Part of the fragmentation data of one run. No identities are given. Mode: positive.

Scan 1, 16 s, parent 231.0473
80.9469|5 / 82.9482|3 / 112.1097|2 / 123.0503|2 / 125.0253|2 / 128.1027|2 / 139.0758|6 / 140.0665|3 / 140.0945|4 / 166.9673|2 / 168.0652|2 / 170.0394|3 / 173.0436|2 / 198.0762|2 / 213.0780|4 / 229.1145|2 / 231.0484|100

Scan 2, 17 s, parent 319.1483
118.0872|2 / 125.0702|1 / 137.0710|5 / 138.0778|2 / 139.0844|2 / 151.0867|1 / 177.0646|1 / 179.0789|2 / 185.0901|1 / 195.0758|2 / 200.1152|4 / 203.0509|1 / 211.1026|1 / 213.0860|2 / 214.0947|2 / 228.1081|9 / 229.1166|26 / 230.1183|3 / 283.1261|3 / 317.0964|2 / 317.1636|1 / 319.1481|100

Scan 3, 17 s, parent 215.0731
83.0217|4 / 86.0986|5 / 100.0768|3 / 116.0694|16 / 123.0900|5 / 124.0375|3 / 124.0938|3 / 133.0757|3 / 137.0736|4 / 153.0652|3 / 154.0456|3 / 155.0404|10 / 161.0724|5 / 173.0460|3 / 179.0800|15 / 184.1254|3 / 197.0900|13 / 198.0481|3 / 198.1120|35 / 199.1139|5 / 208.7662|3 / 215.0744|100

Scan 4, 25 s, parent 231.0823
84.0441|10 / 86.0976|15 / 112.0227|9 / 130.0459|10 / 131.0439|10 / 132.1021|21 / 143.0812|8 / 143.9974|15 / 154.0641|8 / 157.0181|12 / 178.0884|7 / 183.1173|7 / 188.0133|10 / 188.0892|8 / 189.9519|6 / 190.9559|6 / 194.9521|7 / 202.0541|6 / 209.1132|13 / 214.0929|11 / 219.0614|10 / 231.0828|100

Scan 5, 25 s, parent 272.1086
120.0565|5 / 128.9457|6 / 140.0554|7 / 142.0576|3 / 157.0561|4 / 181.0924|8 / 183.0370|7 / 184.9100|5 / 204.0663|5 / 215.1335|7 / 227.0874|6 / 228.2300|5 / 232.0818|4 / 233.0924|7 / 235.2034|4 / 242.9817|5 / 250.1261|4 / 250.9906|5 / 254.0898|5 / 255.0489|5 / 255.2217|4 / 272.1094|100

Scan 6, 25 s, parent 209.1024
85.0336|16 / 86.0982|28 / 95.0489|11 / 99.0398|11 / 119.0472|7 / 125.9837|7 / 132.0999|100 / 133.0319|9 / 135.1206|12 / 145.0462|22 / 150.0570|11 / 151.0703|11 / 155.0355|16 / 164.0011|9 / 164.0668|8 / 173.0699|16 / 180.9842|8 / 181.0357|8 / 183.0280|10 / 189.0772|13 / 190.0346|11 / 203.0533|10

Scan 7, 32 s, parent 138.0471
93.9765|38 / 94.0401|34 / 112.0859|21 / 119.0380|38 / 121.0396|100 / 121.0644|62 / 138.0486|98

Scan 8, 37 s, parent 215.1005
109.0738|11 / 111.9822|9 / 119.0584|8 / 123.0509|12 / 133.0725|7 / 137.0735|18 / 149.9554|8 / 155.0418|10 / 161.0755|10 / 167.9182|8 / 172.9754|12 / 173.9805|10 / 178.1109|9 / 179.0829|19 / 185.0327|8 / 193.1326|10 / 197.0936|34 / 202.1408|12 / 204.0526|8 / 205.9713|12 / 209.9745|9 / 215.0989|100

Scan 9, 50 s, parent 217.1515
115.9911|11 / 118.0907|16 / 125.0331|6 / 131.0653|9 / 133.9267|9 / 143.0750|9 / 144.9556|8 / 147.1077|11 / 152.9535|9 / 159.0923|7 / 167.0201|8 / 172.0050|8 / 176.9895|9 / 192.0358|10 / 192.9991|17 / 193.0316|7 / 194.9866|9 / 199.1101|11 / 200.1116|8 / 201.0160|7 / 201.0349|7 / 217.1533|100

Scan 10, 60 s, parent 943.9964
126.0283|7 / 182.9480|5 / 208.9183|5 / 272.0952|4 / 319.9092|4 / 479.9128|7 / 518.9675|6 / 523.0029|10 / 525.1166|4 / 572.4984|5 / 576.5787|5 / 577.8934|6 / 593.2037|5 / 623.4728|5 / 691.6223|7 / 704.8922|5 / 774.9513|6 / 777.4187|8 / 782.9399|5 / 897.0267|4 / 924.8168|5 / 943.9911|100

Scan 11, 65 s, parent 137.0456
74.9553|15 / 91.0518|10 / 119.0353|12 / 121.0358|9 / 137.0439|100

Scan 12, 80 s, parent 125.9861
84.0452|10 / 84.9596|100 / 99.0033|11 / 102.9700|58 / 123.1477|14

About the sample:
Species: Mus musculus
Acquired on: maXis
Study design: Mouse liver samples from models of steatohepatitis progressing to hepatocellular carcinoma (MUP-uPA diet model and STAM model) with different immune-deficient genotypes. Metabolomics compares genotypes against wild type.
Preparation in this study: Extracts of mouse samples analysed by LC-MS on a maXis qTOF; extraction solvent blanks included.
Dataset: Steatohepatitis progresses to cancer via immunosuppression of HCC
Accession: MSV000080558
